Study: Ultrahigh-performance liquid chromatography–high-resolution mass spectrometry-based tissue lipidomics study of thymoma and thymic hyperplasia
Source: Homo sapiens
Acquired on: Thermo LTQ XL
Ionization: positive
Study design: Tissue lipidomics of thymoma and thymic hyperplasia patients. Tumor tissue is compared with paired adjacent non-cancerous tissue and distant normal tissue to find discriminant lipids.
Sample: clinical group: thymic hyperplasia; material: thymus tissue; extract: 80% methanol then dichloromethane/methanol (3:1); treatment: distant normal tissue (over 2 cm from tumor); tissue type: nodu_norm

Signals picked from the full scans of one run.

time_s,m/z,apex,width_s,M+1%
949,384.380,3.7e3,33,-
949,796.650,3.5e3,8,-
949,962.839,3.0e3,20,-
949,142.050,2.7e3,6,-
949,163.133,2.7e3,10,-
950,918.753,2.2e4,16,66
950,865.767,1.0e4,26,-
950,921.830,9.6e3,45,-
950,384.331,7.6e3,8,-
950,429.386,4.2e3,9,-
950,850.749,3.6e3,32,-
950,923.761,3.1e3,10,-
951,338.331,9.1e3,21,-
951,818.707,6.7e3,16,-
951,141.113,6.4e3,20,-
951,429.433,5.9e3,13,-
951,131.118,4.0e3,16,-
951,908.789,2.9e3,7,-
952,429.429,6.4e3,22,-
952,867.784,5.0e3,46,-
952,820.728,4.2e3,15,-
953,864.764,1.5e4,50,-
953,847.676,1.2e4,9,60
953,863.652,1.1e4,7,51
953,116.107,1.0e4,31,-
953,384.397,3.4e3,12,-
954,873.693,1.7e4,14,52
954,429.343,3.5e3,5,-
954,145.017,2.8e3,8,-
954,878.781,2.8e3,17,-
954,185.173,2.8e3,15,-
955,314.269,3.4e3,14,-
955,286.238,2.8e3,18,-
956,908.748,2.0e4,14,69
956,752.674,9.2e3,21,68
956,104.070,9.1e3,78,-
956,360.362,6.1e3,79,-
956,385.338,5.3e3,16,-
956,895.812,4.6e3,19,-
956,385.363,4.3e3,25,-
